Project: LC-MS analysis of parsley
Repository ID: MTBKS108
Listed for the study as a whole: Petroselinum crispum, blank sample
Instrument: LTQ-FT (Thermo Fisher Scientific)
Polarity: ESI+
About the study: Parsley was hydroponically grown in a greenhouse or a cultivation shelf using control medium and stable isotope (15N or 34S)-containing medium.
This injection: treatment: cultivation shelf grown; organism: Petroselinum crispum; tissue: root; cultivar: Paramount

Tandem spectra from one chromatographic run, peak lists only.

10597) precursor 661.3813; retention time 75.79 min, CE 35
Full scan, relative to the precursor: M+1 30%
[263.1722 = 12, 269.0774 = 6, 305.1842 = 6, 307.1953 = 6, 337.3956 = 68, 353.4200 = 28, 355.2014 = 6, 361.2910 = 5, 371.4314 = 29, 379.2964 = 10, 389.3389 = 24, 391.4653 = 7, 407.3064 = 13, 421.2753 = 15, 427.3878 = 13, 433.4135 = 10, 445.3522 = 83, 463.3904 = 70, 481.3541 = 100, 499.3752 = 30, 612.8539 = 5, 615.1439 = 4, 642.9211 = 10, 643.5215 = 19]

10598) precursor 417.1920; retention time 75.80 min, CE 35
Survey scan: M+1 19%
[129.0051 = 26, 152.9845 = 19, 157.0354 = 22, 161.0522 = 18, 169.0653 = 34, 171.0170 = 21, 185.0524 = 23, 187.0776 = 22, 196.9891 = 18, 199.1672 = 22, 203.1452 = 37, 213.1540 = 37, 214.9914 = 22, 223.2146 = 29, 227.2132 = 34, 241.1166 = 60, 245.2323 = 52, 251.1330 = 18, 263.0991 = 24, 269.2240 = 18, 271.2196 = 17, 281.2112 = 21, 283.2433 = 20, 299.2863 = 18, 305.1937 = 21, 319.3315 = 28, 321.2461 = 25, 329.1741 = 51, 333.2587 = 87, 343.3855 = 18, 357.3096 = 51, 371.3571 = 25, 389.3223 = 54, 398.4157 = 24, 399.2666 = 100, 400.2462 = 22]

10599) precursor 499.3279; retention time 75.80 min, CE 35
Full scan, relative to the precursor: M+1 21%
[223.2277 = 6, 245.2469 = 16, 263.3164 = 9, 275.1937 = 5, 305.3615 = 5, 317.3342 = 6, 337.3961 = 100, 343.3039 = 5, 353.4205 = 13, 371.3713 = 24, 379.3873 = 9, 389.2972 = 11, 391.4420 = 5, 407.3767 = 10, 427.3903 = 10, 445.4329 = 28, 463.4812 = 27, 481.3745 = 45]

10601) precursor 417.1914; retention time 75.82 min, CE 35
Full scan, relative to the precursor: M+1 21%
[143.0511 = 14, 152.9508 = 17, 157.0451 = 24, 161.0208 = 16, 167.0536 = 20, 169.0176 = 23, 171.1096 = 25, 181.0615 = 15, 184.9849 = 25, 187.1324 = 18, 197.1235 = 18, 199.1269 = 15, 203.0645 = 34, 213.1394 = 31, 215.1242 = 17, 223.1163 = 17, 227.0678 = 39, 241.0961 = 49, 245.1726 = 45, 253.2576 = 14, 263.1292 = 15, 269.2222 = 14, 281.1372 = 22, 293.2230 = 16, 305.2060 = 18, 307.0332 = 19, 319.2631 = 18, 321.1584 = 16, 329.3467 = 35, 333.1286 = 87, 335.3380 = 14, 337.3334 = 14, 347.2367 = 15, 357.2409 = 41, 389.2386 = 47, 399.1616 = 100]

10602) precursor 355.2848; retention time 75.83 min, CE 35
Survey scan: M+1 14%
[245.2550 = 37, 247.1507 = 4, 263.1656 = 85, 281.1814 = 15, 313.2745 = 15, 314.1516 = 32, 331.2467 = 7, 337.2110 = 100]

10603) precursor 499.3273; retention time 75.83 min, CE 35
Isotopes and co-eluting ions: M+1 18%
[263.2451 = 22, 269.2787 = 4, 289.3127 = 5, 305.3087 = 5, 317.3268 = 6, 329.2915 = 6, 335.3802 = 4, 337.3787 = 100, 347.3413 = 5, 353.3607 = 19, 365.3565 = 4, 371.3690 = 20, 379.2961 = 4, 389.4613 = 8, 407.3289 = 10, 427.3927 = 8, 445.4277 = 35, 463.4347 = 27, 481.3824 = 50]

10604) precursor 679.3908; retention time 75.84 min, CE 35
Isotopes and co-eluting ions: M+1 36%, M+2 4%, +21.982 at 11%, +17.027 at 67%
[262.2528 = 9, 322.1676 = 8, 389.2216 = 6, 403.2778 = 32, 430.4686 = 12, 431.7165 = 6, 433.2840 = 10, 454.2957 = 10, 462.9628 = 6, 463.8501 = 15, 534.3159 = 7, 550.2674 = 14, 553.8528 = 14, 576.0189 = 8, 582.9891 = 8, 605.2684 = 8, 633.4371 = 8, 634.5353 = 13, 638.8622 = 11, 644.5516 = 8, 650.2861 = 8, 653.5746 = 9, 658.4086 = 12, 661.3576 = 7, 662.2540 = 100, 662.9195 = 21]

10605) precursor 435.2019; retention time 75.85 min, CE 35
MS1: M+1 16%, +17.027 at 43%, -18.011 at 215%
[205.0616 = 5, 223.1294 = 5, 227.1920 = 6, 245.2697 = 9, 255.1291 = 6, 259.2444 = 8, 265.0717 = 8, 269.1219 = 4, 291.0509 = 5, 293.1519 = 6, 307.3171 = 8, 309.1599 = 29, 339.2824 = 6, 347.1795 = 13, 357.1451 = 6, 371.0985 = 6, 375.3793 = 9, 386.2643 = 9, 389.3498 = 9, 390.3221 = 4, 399.4016 = 11, 403.4256 = 33, 417.2449 = 100, 418.2879 = 34]

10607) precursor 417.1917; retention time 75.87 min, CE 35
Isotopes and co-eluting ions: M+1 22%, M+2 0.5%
[129.0168 = 17, 157.0343 = 27, 167.0874 = 23, 169.0893 = 32, 171.0944 = 24, 175.0854 = 16, 181.1244 = 17, 184.9836 = 27, 187.1011 = 21, 197.0574 = 21, 199.1549 = 30, 203.1794 = 49, 209.1007 = 17, 213.1098 = 34, 215.0989 = 16, 223.1435 = 29, 225.0849 = 16, 227.2112 = 41, 231.1638 = 20, 241.1500 = 61, 245.1973 = 64, 255.1923 = 20, 263.1524 = 21, 269.2183 = 18, 281.1677 = 29, 293.2310 = 27, 305.1842 = 29, 307.2218 = 23, 319.2125 = 38, 321.1938 = 25, 329.2997 = 57, 333.2297 = 85, 337.3149 = 16, 357.2137 = 56, 389.3609 = 42, 399.2546 = 100]

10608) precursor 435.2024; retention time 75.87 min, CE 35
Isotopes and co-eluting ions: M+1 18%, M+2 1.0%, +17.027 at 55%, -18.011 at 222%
[151.1202 = 4, 245.2418 = 9, 265.1382 = 6, 269.2297 = 6, 293.1258 = 13, 306.3365 = 4, 309.2188 = 39, 339.2958 = 8, 347.2020 = 10, 375.3227 = 8, 389.2965 = 16, 399.3647 = 5, 403.4110 = 27, 417.2142 = 100, 418.2222 = 27]

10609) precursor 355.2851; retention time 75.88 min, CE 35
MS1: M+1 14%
[175.1613 = 5, 263.2599 = 50, 265.3120 = 7, 281.2687 = 6, 295.2865 = 4, 313.2626 = 21, 314.0606 = 32, 327.3869 = 5, 331.2636 = 10, 332.1684 = 4, 337.3434 = 100]

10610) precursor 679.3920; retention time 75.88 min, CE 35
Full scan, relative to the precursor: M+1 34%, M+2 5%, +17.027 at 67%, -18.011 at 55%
[271.0875 = 54, 287.0616 = 31, 328.9259 = 33, 335.3760 = 29, 337.0425 = 20, 356.3861 = 33, 404.4363 = 40, 429.3273 = 22, 462.6985 = 55, 476.9828 = 27, 482.1534 = 27, 488.5358 = 24, 491.3568 = 22, 500.6113 = 31, 503.1527 = 20, 520.3432 = 22, 533.2458 = 36, 537.4008 = 27, 551.4465 = 73, 557.3337 = 31, 558.5797 = 69, 563.6870 = 29, 579.6434 = 43, 590.3939 = 29, 592.7195 = 33, 620.9241 = 49, 631.6328 = 42, 634.3808 = 22, 636.5068 = 20, 647.6381 = 33, 652.4226 = 47, 661.5115 = 33, 662.6327 = 100, 666.0354 = 44, 670.7492 = 47, 671.4067 = 33]

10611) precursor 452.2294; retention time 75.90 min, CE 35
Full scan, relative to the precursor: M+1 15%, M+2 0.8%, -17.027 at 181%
[208.1707 = 11, 209.9919 = 5, 221.1981 = 10, 224.1179 = 5, 227.2379 = 7, 233.9257 = 7, 274.3374 = 25, 282.1596 = 15, 288.0800 = 15, 288.9062 = 9, 293.1338 = 13, 302.2049 = 9, 306.3819 = 13, 318.9719 = 7, 323.3147 = 10, 324.3095 = 42, 325.3636 = 58, 354.7928 = 8, 362.1953 = 10, 365.4076 = 11, 391.7924 = 7, 394.4063 = 14, 405.4190 = 7, 407.4012 = 8, 409.6747 = 5, 416.2732 = 18, 417.1672 = 11, 423.2518 = 18, 433.4056 = 7, 434.6665 = 100, 435.4030 = 10]

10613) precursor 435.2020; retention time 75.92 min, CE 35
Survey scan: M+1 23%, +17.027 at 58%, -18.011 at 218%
[187.1261 = 6, 205.1384 = 15, 245.2235 = 7, 255.1063 = 9, 259.2509 = 6, 263.2118 = 5, 265.0035 = 5, 269.2357 = 6, 281.0184 = 6, 283.1738 = 4, 291.1919 = 6, 293.1357 = 12, 309.1119 = 45, 329.3943 = 4, 339.1732 = 7, 347.3087 = 8, 353.2608 = 5, 375.2821 = 6, 389.3988 = 14, 391.3131 = 5, 399.3618 = 5, 403.4072 = 18, 416.1491 = 7, 417.3289 = 100, 418.4111 = 8]

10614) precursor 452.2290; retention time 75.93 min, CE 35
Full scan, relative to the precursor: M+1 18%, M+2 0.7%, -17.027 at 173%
[148.0410 = 9, 187.9684 = 10, 231.2504 = 9, 273.2623 = 21, 282.2663 = 8, 289.9003 = 8, 305.2242 = 15, 307.1301 = 7, 310.9512 = 6, 314.9918 = 8, 323.2416 = 9, 324.2931 = 12, 325.2727 = 15, 333.3382 = 5, 365.2509 = 10, 371.0958 = 8, 372.3008 = 7, 401.3314 = 9, 410.4470 = 11, 417.3490 = 37, 424.3780 = 8, 434.4027 = 100, 435.0390 = 33, 436.2534 = 9]

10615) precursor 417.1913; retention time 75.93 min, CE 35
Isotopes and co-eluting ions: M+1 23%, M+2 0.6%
[143.0822 = 18, 152.9964 = 19, 157.0111 = 26, 167.0065 = 23, 169.0303 = 24, 171.0543 = 29, 185.1415 = 31, 187.1763 = 23, 196.9900 = 27, 199.1640 = 25, 203.0183 = 41, 213.1349 = 31, 215.1747 = 20, 223.2044 = 28, 227.0547 = 50, 231.0413 = 19, 239.2168 = 18, 241.1401 = 66, 245.1329 = 70, 263.1622 = 17, 269.1873 = 23, 281.2761 = 37, 283.1975 = 18, 293.1784 = 24, 311.3308 = 17, 319.1018 = 34, 321.2149 = 21, 329.2576 = 75, 333.1514 = 98, 337.3180 = 20, 347.1343 = 20, 357.1575 = 81, 358.2952 = 21, 389.2226 = 54, 399.2303 = 100, 400.3099 = 35]

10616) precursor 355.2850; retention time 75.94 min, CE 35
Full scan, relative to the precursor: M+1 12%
[245.2865 = 14, 263.2247 = 34, 265.2294 = 7, 314.0917 = 34, 327.2698 = 17, 331.2558 = 10, 337.2398 = 100]

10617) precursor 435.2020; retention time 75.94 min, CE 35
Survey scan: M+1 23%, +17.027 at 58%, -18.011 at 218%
[160.9182 = 4, 205.2019 = 16, 207.1503 = 5, 245.2525 = 14, 255.1623 = 8, 259.3170 = 11, 263.2773 = 4, 268.9937 = 6, 272.2657 = 4, 283.1802 = 6, 291.2505 = 6, 293.0895 = 16, 309.0950 = 58, 310.1846 = 16, 318.7930 = 6, 338.1747 = 5, 339.3410 = 7, 340.2494 = 5, 347.1642 = 18, 348.2444 = 6, 371.3937 = 8, 375.3053 = 13, 376.3525 = 4, 389.2652 = 8, 390.2773 = 8, 399.2897 = 9, 400.1256 = 7, 403.2783 = 11, 404.2314 = 7, 407.3074 = 8, 408.3361 = 4, 417.2646 = 100, 418.2964 = 75, 420.3587 = 5, 427.2414 = 7]

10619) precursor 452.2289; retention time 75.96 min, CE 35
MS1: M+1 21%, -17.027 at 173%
[134.0605 = 13, 135.1796 = 10, 174.1423 = 11, 219.1585 = 10, 258.2499 = 11, 274.1822 = 65, 279.0443 = 25, 300.2150 = 9, 302.3172 = 16, 324.3691 = 25, 325.1976 = 37, 388.3166 = 24, 390.7825 = 41, 393.4375 = 15, 406.3985 = 12, 411.8539 = 11, 416.1962 = 14, 419.4785 = 14, 420.3474 = 15, 421.3410 = 10, 424.3451 = 25, 434.2853 = 100, 435.0924 = 54]

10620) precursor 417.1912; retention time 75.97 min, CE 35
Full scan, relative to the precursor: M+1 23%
[157.0451 = 26, 161.0213 = 23, 166.9570 = 20, 169.0203 = 22, 171.0885 = 28, 185.0737 = 24, 187.1084 = 23, 189.0534 = 16, 197.0486 = 20, 199.1526 = 24, 203.1776 = 39, 213.1142 = 35, 215.1490 = 16, 223.1519 = 22, 227.1169 = 45, 241.1268 = 64, 245.1982 = 66, 255.0262 = 21, 263.0981 = 17, 269.2654 = 21, 281.1494 = 37, 283.1613 = 16, 293.1101 = 25, 305.1108 = 17, 307.2906 = 21, 311.1872 = 18, 319.2869 = 29, 321.2517 = 23, 329.2300 = 71, 333.1685 = 100, 343.2684 = 16, 347.2174 = 18, 357.1505 = 83, 389.2553 = 51, 399.2317 = 96, 400.2907 = 23]

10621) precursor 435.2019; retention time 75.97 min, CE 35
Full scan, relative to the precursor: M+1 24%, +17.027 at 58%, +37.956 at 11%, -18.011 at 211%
[205.2035 = 20, 207.1259 = 5, 223.0552 = 4, 241.1447 = 5, 245.1908 = 15, 246.2704 = 5, 255.1490 = 8, 259.2555 = 11, 260.2160 = 4, 269.0794 = 6, 283.1265 = 8, 287.2642 = 5, 291.0953 = 4, 293.0978 = 16, 309.1211 = 59, 310.2234 = 16, 330.3743 = 5, 339.2782 = 12, 340.1913 = 5, 346.6694 = 5, 347.3287 = 13, 348.2910 = 7, 371.4133 = 7, 375.2956 = 14, 389.2587 = 13, 390.3003 = 9, 399.2326 = 6, 400.2059 = 6, 403.4205 = 10, 404.4212 = 5, 407.3237 = 7, 417.2473 = 100, 418.3371 = 54, 419.4013 = 4]

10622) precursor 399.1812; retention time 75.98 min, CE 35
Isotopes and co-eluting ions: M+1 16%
[129.0975 = 11, 141.0307 = 12, 153.0057 = 11, 157.0820 = 14, 165.0648 = 11, 167.1543 = 20, 169.0558 = 18, 171.0984 = 20, 181.0076 = 24, 183.1522 = 17, 185.1404 = 25, 195.1492 = 18, 209.2377 = 34, 213.1859 = 13, 223.1600 = 56, 227.1668 = 25, 233.1890 = 15, 241.1717 = 100, 251.2137 = 11, 253.2440 = 16, 265.1299 = 18, 275.3153 = 11, 281.1451 = 29, 291.0597 = 11, 293.2112 = 17, 295.2043 = 11, 303.2209 = 23, 307.2826 = 13, 311.2339 = 55, 317.1580 = 13, 319.2887 = 11, 337.1310 = 23, 339.2605 = 30, 353.2951 = 39, 371.2327 = 16, 381.2321 = 64]

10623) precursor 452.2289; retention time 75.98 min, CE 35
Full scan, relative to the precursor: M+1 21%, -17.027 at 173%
[133.0542 = 4, 209.1705 = 6, 226.0883 = 7, 228.0121 = 5, 291.2636 = 17, 294.2299 = 6, 325.3262 = 7, 351.7450 = 7, 379.4388 = 6, 388.4331 = 11, 392.3441 = 4, 397.3311 = 5, 406.9763 = 5, 407.8997 = 17, 408.9270 = 5, 411.7960 = 9, 415.1651 = 14, 423.3581 = 6, 424.4986 = 11, 435.3001 = 100, 436.2130 = 6, 443.8694 = 5]

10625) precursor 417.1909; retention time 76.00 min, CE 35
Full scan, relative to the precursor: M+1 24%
[129.0735 = 15, 152.9662 = 17, 157.1062 = 22, 161.0064 = 15, 167.0168 = 18, 169.1355 = 23, 171.0822 = 21, 185.1152 = 23, 187.0621 = 23, 189.0720 = 15, 197.0680 = 22, 199.1017 = 22, 203.1627 = 35, 209.1598 = 15, 213.1400 = 29, 223.2154 = 22, 227.1597 = 46, 231.1874 = 17, 241.1311 = 57, 245.1217 = 65, 255.2324 = 19, 269.1303 = 21, 281.1419 = 32, 293.2076 = 21, 299.2387 = 16, 305.2103 = 17, 307.1871 = 18, 311.2291 = 15, 319.1588 = 30, 321.2230 = 22, 329.2114 = 69, 333.1471 = 100, 347.2510 = 18, 357.1923 = 79, 389.2271 = 50, 399.2677 = 88]

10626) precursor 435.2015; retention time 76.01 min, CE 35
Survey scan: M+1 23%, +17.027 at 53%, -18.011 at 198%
[187.0952 = 4, 205.1685 = 16, 215.0007 = 5, 245.1695 = 18, 255.2190 = 6, 259.2199 = 14, 269.0963 = 5, 283.0720 = 4, 291.0024 = 9, 293.1165 = 13, 309.0811 = 58, 310.2034 = 10, 339.3077 = 14, 347.3040 = 21, 375.3510 = 11, 389.2512 = 15, 390.3330 = 6, 403.4129 = 5, 407.3274 = 8, 417.2450 = 100, 418.2678 = 36]

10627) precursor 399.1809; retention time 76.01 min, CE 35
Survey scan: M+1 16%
[128.1120 = 12, 128.9899 = 14, 141.0007 = 13, 153.0326 = 12, 157.0986 = 14, 165.0246 = 11, 167.0868 = 23, 169.1011 = 15, 170.9357 = 16, 181.1415 = 20, 183.0939 = 17, 185.1329 = 16, 195.1241 = 17, 197.1207 = 14, 199.1043 = 12, 209.1833 = 34, 213.1307 = 15, 223.1803 = 58, 227.1781 = 35, 237.0824 = 13, 241.1810 = 100, 251.1953 = 11, 253.1752 = 18, 265.2332 = 14, 281.1950 = 17, 293.3229 = 17, 295.2894 = 11, 303.2061 = 23, 311.1773 = 50, 329.2311 = 17, 337.2724 = 26, 339.2419 = 25, 353.2773 = 36, 371.2987 = 11, 380.7247 = 27, 381.3483 = 50]

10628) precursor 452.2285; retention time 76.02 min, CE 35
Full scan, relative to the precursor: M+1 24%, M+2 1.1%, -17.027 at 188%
[291.2070 = 11, 331.3086 = 6, 358.2863 = 7, 399.2227 = 4, 407.4025 = 7, 415.2906 = 15, 418.1700 = 29, 422.4762 = 9, 433.8052 = 12, 435.4606 = 100, 436.4424 = 6]

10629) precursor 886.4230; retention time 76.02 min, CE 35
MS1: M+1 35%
[598.3958 = 24, 617.6983 = 100, 629.3641 = 31, 635.9476 = 18, 638.4925 = 24, 668.9473 = 18, 676.3084 = 20, 732.3965 = 20, 780.6390 = 22, 836.4667 = 16, 840.4195 = 24, 841.4357 = 26, 850.7950 = 24, 868.6390 = 58]

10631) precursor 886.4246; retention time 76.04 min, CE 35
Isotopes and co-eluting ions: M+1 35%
[517.6304 = 54, 519.9971 = 62, 554.3024 = 42, 605.2673 = 51, 612.5381 = 42, 625.3618 = 70, 681.6618 = 44, 709.9217 = 43, 723.5269 = 50, 758.2211 = 43, 831.2502 = 51, 836.3735 = 39, 867.3463 = 51, 868.2647 = 100]

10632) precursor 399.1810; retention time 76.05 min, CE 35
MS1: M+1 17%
[128.0333 = 11, 129.1002 = 11, 153.0142 = 12, 157.0676 = 13, 167.1046 = 24, 169.0482 = 16, 171.0615 = 19, 179.0464 = 12, 181.1310 = 14, 183.0907 = 15, 185.1310 = 13, 195.0725 = 15, 197.0464 = 14, 199.1479 = 10, 209.0986 = 33, 211.1571 = 11, 213.1748 = 10, 223.0887 = 44, 227.2059 = 32, 239.1224 = 10, 241.1183 = 100, 251.0941 = 11, 253.1193 = 17, 281.2734 = 21, 283.2116 = 12, 293.2135 = 14, 297.2387 = 14, 303.1851 = 24, 311.2250 = 45, 329.2439 = 16, 337.1886 = 28, 339.1918 = 28, 353.2527 = 32, 371.2775 = 15, 380.7455 = 19, 381.3727 = 52]

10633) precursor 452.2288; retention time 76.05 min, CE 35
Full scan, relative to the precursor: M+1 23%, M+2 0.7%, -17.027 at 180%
[337.2529 = 4, 365.3663 = 5, 413.4561 = 6, 418.2984 = 79, 434.4773 = 24, 435.4054 = 100, 436.0915 = 90, 437.0481 = 10, 438.3339 = 5]

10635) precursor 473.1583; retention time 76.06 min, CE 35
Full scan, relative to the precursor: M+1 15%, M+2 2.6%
[177.1500 = 23, 218.0919 = 64, 243.2735 = 38, 252.2656 = 36, 269.2903 = 31, 319.0994 = 31, 325.2183 = 59, 360.3778 = 44, 374.1081 = 33, 397.2160 = 31, 401.1357 = 23, 402.8357 = 85, 410.4164 = 31, 413.3366 = 44, 417.3349 = 38, 429.2200 = 31, 431.4824 = 72, 450.1066 = 38, 454.3387 = 87, 455.3145 = 100, 465.1636 = 46]

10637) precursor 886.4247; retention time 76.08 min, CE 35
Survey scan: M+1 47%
[405.2894 = 22, 410.2134 = 19, 438.1746 = 19, 456.0558 = 18, 471.7168 = 38, 575.5582 = 13, 671.6754 = 29, 706.3126 = 33, 710.1855 = 26, 712.1904 = 18, 783.5944 = 17, 816.1353 = 17, 842.4920 = 34, 849.7775 = 14, 853.4261 = 15, 868.4752 = 100]

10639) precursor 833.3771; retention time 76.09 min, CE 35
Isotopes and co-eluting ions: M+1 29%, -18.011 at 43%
[585.4255 = 6, 601.3854 = 5, 603.4603 = 45, 619.5090 = 6, 629.5987 = 4, 631.2780 = 4, 639.3906 = 7, 643.4563 = 13, 657.3525 = 29, 658.5794 = 6, 661.3970 = 24, 691.3798 = 5, 697.4836 = 5, 705.4108 = 9, 707.3481 = 8, 709.3619 = 4, 715.4871 = 10, 735.4923 = 7, 745.4281 = 5, 749.5165 = 4, 755.3543 = 6, 769.4899 = 5, 773.4807 = 63, 787.4495 = 8, 797.4859 = 12, 805.5043 = 21, 815.4172 = 100]

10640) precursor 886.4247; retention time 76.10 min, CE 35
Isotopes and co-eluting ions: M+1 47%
[327.8018 = 45, 453.0845 = 32, 497.3254 = 33, 556.1478 = 22, 605.9012 = 61, 675.6026 = 32, 726.0580 = 48, 726.9732 = 32, 730.7586 = 42, 732.3251 = 55, 769.5090 = 42, 827.5148 = 80, 842.6248 = 32, 853.3055 = 29, 868.6202 = 83, 869.4713 = 100, 878.0781 = 58]

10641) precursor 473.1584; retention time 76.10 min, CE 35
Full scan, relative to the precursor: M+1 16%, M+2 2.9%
[225.0759 = 35, 322.3587 = 39, 329.2520 = 19, 344.2320 = 41, 355.4214 = 18, 387.0874 = 28, 408.8775 = 46, 421.4068 = 38, 426.8022 = 35, 431.1359 = 35, 432.0823 = 36, 440.3525 = 21, 445.5392 = 48, 448.8648 = 25, 454.3870 = 73, 455.3071 = 84, 463.5637 = 100]

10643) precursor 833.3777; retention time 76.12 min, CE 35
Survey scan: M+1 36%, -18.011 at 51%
[515.2073 = 4, 543.3526 = 5, 559.3557 = 4, 575.3926 = 4, 585.5634 = 7, 601.3929 = 6, 603.4967 = 43, 619.3788 = 9, 629.5309 = 5, 639.5281 = 9, 643.4595 = 14, 657.4726 = 29, 661.4431 = 26, 705.3041 = 15, 707.3583 = 14, 713.4334 = 4, 715.3279 = 9, 717.3564 = 4, 732.3354 = 5, 735.4559 = 7, 745.4554 = 8, 755.5647 = 8, 769.4445 = 5, 773.4200 = 66, 787.6067 = 7, 797.5365 = 11, 805.4853 = 17, 815.3946 = 100]

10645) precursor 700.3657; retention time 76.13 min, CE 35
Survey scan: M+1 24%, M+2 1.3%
[375.3408 = 13, 393.3889 = 4, 409.3383 = 5, 535.4105 = 4, 536.4201 = 5, 553.4471 = 100, 570.2819 = 10, 571.3452 = 25, 607.5220 = 12, 625.4900 = 5, 681.6143 = 8, 682.4024 = 38]

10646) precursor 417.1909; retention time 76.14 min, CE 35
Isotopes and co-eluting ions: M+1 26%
[157.9792 = 15, 171.1391 = 14, 172.0859 = 16, 186.1323 = 17, 188.1648 = 15, 200.1106 = 16, 203.1635 = 17, 204.1621 = 21, 214.1185 = 24, 224.1438 = 15, 227.0959 = 15, 228.1870 = 31, 241.1422 = 23, 242.1125 = 40, 245.1519 = 29, 246.1613 = 53, 260.2722 = 14, 270.2054 = 17, 282.1274 = 22, 294.2588 = 19, 308.2606 = 19, 312.2031 = 19, 320.1435 = 25, 322.1708 = 22, 329.2479 = 16, 330.2283 = 66, 333.1830 = 27, 334.1673 = 79, 335.1562 = 15, 344.2875 = 16, 354.2252 = 18, 358.2489 = 68, 372.3073 = 17, 390.3464 = 44, 400.1950 = 100, 401.3092 = 17]

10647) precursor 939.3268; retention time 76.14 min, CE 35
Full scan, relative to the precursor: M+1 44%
[537.5423 = 65, 568.4389 = 47, 575.4183 = 81, 579.3965 = 76, 629.4850 = 56, 651.4803 = 71, 671.3051 = 47, 772.2719 = 61, 805.0305 = 56, 879.2863 = 51, 888.6552 = 80, 894.1776 = 56, 901.3932 = 77, 920.4978 = 100]
